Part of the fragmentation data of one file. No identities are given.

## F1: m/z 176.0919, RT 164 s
```text
'140.071' '100.0'
'43.055' '93.7'
'176.095' '72.4'
'45.033' '69.8'
'56.050' '63.3'
'98.060' '57.2'
'71.060' '49.3'
'130.123' '42.1'
'41.039' '41.8'
'158.082' '41.7'
'45.987' '37.7'
'57.045' '31.4'
'42.035' '30.6'
'88.041' '26.0'
'95.050' '24.3'
'45.045' '22.5'
'120.065' '22.4'
'55.018' '21.3'
'70.065' '21.0'
'112.114' '20.7'
'86.058' '20.5'
'43.017' '19.0'
'43.042' '18.8'
'72.043' '16.5'
'116.072' '15.8'
'74.060' '15.1'
'97.065' '14.2'
'73.067' '13.6'
```

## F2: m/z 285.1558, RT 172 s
```text
'122.071' '100.0'
'180.114' '65.2'
'285.156' '64.1'
'156.059' '19.3'
'243.146' '17.9'
'42.034' '15.5'
'81.044' '15.3'
'84.080' '14.6'
'70.065' '13.0'
'45.034' '12.5'
'107.061' '12.2'
'267.147' '10.8'
'88.039' '10.1'
'142.085' '9.3'
'114.066' '9.3'
'97.075' '9.0'
'198.126' '8.2'
'95.051' '8.0'
'243.151' '8.0'
'130.051' '7.4'
'44.049' '7.3'
'82.066' '7.3'
'123.081' '6.9'
'239.148' '6.7'
'153.042' '6.4'
'43.018' '6.4'
'84.044' '6.3'
'110.079' '6.1'
```

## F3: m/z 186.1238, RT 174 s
```text
'70.065' '100.0'
'128.070' '22.2'
'59.074' '19.1'
'85.941' '19.1'
'72.044' '16.1'
'71.069' '15.0'
'60.055' '14.2'
'67.054' '14.1'
'56.051' '13.2'
'53.038' '12.9'
'116.087' '12.9'
'82.064' '12.8'
'150.093' '12.7'
'116.070' '12.5'
'55.054' '11.5'
'98.061' '11.3'
'43.028' '10.9'
'168.111' '10.2'
'124.120' '8.9'
'169.062' '8.5'
'110.061' '8.3'
'72.081' '8.3'
'84.062' '7.9'
'71.050' '7.8'
'81.069' '6.7'
'68.050' '6.3'
'85.077' '6.1'
'84.080' '5.9'
```

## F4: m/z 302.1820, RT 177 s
```text
'243.171' '100.0'
'114.066' '91.4'
'302.182' '43.0'
'116.071' '34.0'
'84.080' '20.5'
'70.065' '20.0'
'60.080' '15.0'
'86.060' '14.0'
'196.062' '12.8'
'44.049' '11.3'
'140.070' '9.4'
'159.077' '8.8'
'148.044' '8.5'
'84.081' '7.8'
'74.022' '7.6'
'244.118' '7.4'
'55.055' '7.3'
'285.114' '7.2'
'43.017' '7.0'
'100.048' '6.8'
'139.085' '6.0'
'197.080' '6.0'
'99.081' '5.7'
'95.085' '5.7'
'173.091' '5.6'
'199.142' '5.2'
'83.060' '5.2'
'157.097' '5.1'
```

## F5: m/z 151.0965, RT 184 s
```text
'58.065' '100.0'
'59.073' '58.9'
'45.033' '39.2'
'60.080' '12.0'
'42.034' '9.0'
'72.080' '8.3'
'89.059' '7.1'
'84.081' '6.8'
'74.060' '6.5'
'56.050' '5.7'
'69.057' '4.7'
'114.129' '4.6'
'55.017' '4.5'
'44.050' '3.9'
'107.070' '3.7'
'68.982' '3.5'
'140.106' '2.9'
'69.032' '2.6'
'44.012' '2.4'
'110.008' '2.2'
```

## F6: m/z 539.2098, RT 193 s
```text
'204.086' '100.0'
'138.055' '87.5'
'121.050' '64.9'
'521.200' '60.3'
'121.052' '42.7'
'140.043' '39.9'
'539.214' '39.2'
'275.162' '38.0'
'186.076' '32.1'
'96.044' '31.6'
'431.702' '31.4'
'320.115' '31.0'
'318.117' '30.2'
'411.189' '26.2'
'328.128' '26.0'
'302.145' '25.7'
'167.089' '22.8'
'168.066' '22.7'
'411.743' '21.4'
'232.098' '20.9'
'109.028' '20.7'
'444.185' '19.5'
'205.026' '18.9'
'136.075' '18.5'
'475.204' '17.9'
'195.111' '17.1'
'306.069' '16.3'
'149.025' '15.8'
```

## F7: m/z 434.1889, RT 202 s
```text
'434.188' '100.0'
'84.079' '9.1'
'120.067' '9.0'
'147.114' '8.6'
'129.102' '8.4'
'42.034' '8.4'
'160.972' '7.8'
'70.065' '6.4'
'116.069' '6.0'
'416.200' '5.8'
'127.086' '5.8'
'161.107' '5.7'
'84.044' '5.7'
'209.051' '5.5'
'112.113' '5.5'
'112.075' '5.4'
'169.071' '5.4'
'145.101' '5.2'
'304.172' '4.7'
'349.133' '4.6'
'374.171' '4.6'
'257.198' '4.4'
'191.108' '4.3'
'417.175' '4.3'
'84.081' '4.2'
'380.179' '4.1'
'71.048' '4.1'
'416.157' '4.0'
```

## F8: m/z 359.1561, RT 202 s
```text
'116.071' '100.0'
'70.065' '27.8'
'342.129' '22.2'
'84.044' '5.5'
'88.040' '5.3'
'181.061' '4.5'
'227.067' '4.3'
```

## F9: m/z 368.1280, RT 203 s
```text
'106.065' '100.0'
'324.137' '98.8'
'114.037' '68.8'
'307.112' '64.2'
'368.132' '61.4'
'91.054' '60.3'
'128.053' '49.4'
'174.058' '39.3'
'160.043' '33.2'
'191.086' '33.0'
'146.059' '29.0'
'175.087' '25.7'
'350.133' '22.8'
'97.011' '21.2'
'98.071' '21.0'
'279.118' '21.0'
'232.104' '20.7'
'130.069' '20.5'
'306.126' '19.3'
'289.152' '18.5'
'304.165' '17.7'
'251.103' '17.3'
'192.048' '17.0'
'273.136' '16.9'
'146.083' '16.6'
'139.087' '16.6'
'308.163' '16.5'
'222.123' '16.3'
```

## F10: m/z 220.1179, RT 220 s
```text
'185.082' '100.0'
'167.071' '72.8'
'90.055' '48.7'
'83.048' '45.3'
'203.091' '45.2'
'43.018' '43.4'
'93.069' '40.8'
'84.080' '40.1'
'157.086' '37.4'
'72.043' '37.0'
'220.117' '35.0'
'41.038' '32.9'
'139.075' '28.1'
'125.059' '24.8'
'60.045' '23.4'
'115.054' '23.4'
'55.053' '22.0'
'121.064' '21.9'
'87.080' '21.6'
'111.044' '20.4'
'101.022' '20.0'
'139.078' '19.6'
'85.066' '19.2'
'137.058' '19.1'
'161.071' '18.6'
'96.081' '18.0'
'55.018' '16.6'
'211.116' '16.5'
```

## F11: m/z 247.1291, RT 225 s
```text
'189.074' '100.0'
'86.097' '87.4'
'74.024' '73.9'
'70.029' '58.7'
'44.049' '52.1'
'201.125' '47.9'
'132.102' '39.6'
'147.063' '37.4'
'158.059' '36.5'
'247.129' '26.8'
'118.066' '23.1'
'146.061' '22.6'
'206.100' '21.6'
'55.054' '19.4'
'116.057' '15.8'
'46.028' '15.6'
'201.102' '15.1'
'160.095' '14.2'
'119.069' '13.9'
'144.075' '13.7'
'121.063' '12.7'
'229.101' '12.0'
'183.113' '11.2'
'143.069' '10.4'
'119.050' '9.9'
'43.054' '9.7'
'142.065' '9.7'
'95.050' '9.4'
```

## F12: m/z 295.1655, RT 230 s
```text
'86.096' '100.0'
'295.165' '42.5'
'110.060' '17.6'
'84.043' '17.2'
'149.107' '15.7'
'162.090' '14.4'
'182.082' '13.5'
'182.126' '13.1'
'144.080' '12.2'
'130.050' '11.5'
'110.062' '11.3'
'106.065' '11.2'
'191.072' '11.1'
'251.102' '10.7'
'172.039' '10.4'
'136.052' '10.2'
'195.114' '9.2'
'177.064' '8.9'
'124.077' '8.9'
'129.073' '8.8'
'131.060' '8.5'
'127.124' '8.1'
'84.081' '8.0'
'206.114' '7.9'
'162.053' '7.9'
'179.074' '7.8'
'97.029' '7.4'
'70.066' '7.2'
```
